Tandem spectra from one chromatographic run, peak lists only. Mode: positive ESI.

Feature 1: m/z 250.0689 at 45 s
134.060 26
162.100 7
185.927 7
203.938 10
208.943 11
226.923 8
226.954 27
232.009 12
233.066 9
250.069 100

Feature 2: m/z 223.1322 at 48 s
89.060 11
117.000 2
149.023 43
154.899 2
163.084 3
176.981 8
177.054 12
182.079 3
199.996 5
223.131 100

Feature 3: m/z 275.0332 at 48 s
185.012 3
210.991 6
229.002 100
247.012 71
252.018 10

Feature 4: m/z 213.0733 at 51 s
81.071 4
88.076 6
95.086 5
107.086 3
125.059 8
151.039 14
171.114 4
177.163 4
181.133 5
195.064 4
213.074 100

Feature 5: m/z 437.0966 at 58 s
98.975 42
112.991 3
116.986 29
117.054 3
134.997 13
155.002 8
158.997 9
173.012 69
177.007 36
191.023 38
195.018 7
215.023 37
233.033 100
251.044 10
261.028 61
275.042 16
279.039 6
349.081 3

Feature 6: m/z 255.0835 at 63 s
84.960 4
119.060 4
135.044 4
141.054 2
142.057 5
148.063 1
149.071 9
165.066 10
183.912 1
191.023 2
201.043 1
201.923 1
209.012 2
213.923 17
227.022 1
231.932 4
236.938 2
255.084 100

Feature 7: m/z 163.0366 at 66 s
80.945 18
84.960 4
98.956 7
105.033 8
116.966 38
117.055 3
117.070 2
139.982 100
163.037 20

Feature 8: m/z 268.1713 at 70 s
84.081 2
116.051 2
125.071 5
126.091 5
136.062 3
209.129 100
226.155 42
250.106 3
250.144 13

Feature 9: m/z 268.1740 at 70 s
84.080 3
125.071 6
126.093 3
152.070 3
209.129 100
226.155 38
244.886 5
250.108 4
250.144 12

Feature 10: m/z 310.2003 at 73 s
84.960 6
131.001 16
136.062 37
149.012 37
167.023 5
168.102 6
177.007 55
195.018 7
218.013 11
236.023 15
264.054 5
286.930 4
292.190 30
310.201 100

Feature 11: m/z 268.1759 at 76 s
86.119 5
107.133 5
136.062 6
209.128 100
223.896 6
224.002 10
226.155 37

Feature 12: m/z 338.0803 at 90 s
167.118 3
227.011 13
245.022 9
253.063 51
267.042 3
269.058 22
271.074 84
287.068 18
297.053 65
315.063 100
338.079 7

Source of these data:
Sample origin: Amycolatopsis
MS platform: Q-Exactive
Study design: Non-targeted MS/MS profiling of extracts from Amycolatopsis cell cultures, with blank runs included.
Preparation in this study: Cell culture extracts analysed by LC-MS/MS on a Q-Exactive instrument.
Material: cell culture extract
Method: Q-Exactive LC-MS/MS
Study: Amycolatopsis Extracts
Keywords: Amycolatopsis, LC-MS/MS, extracts
MassIVE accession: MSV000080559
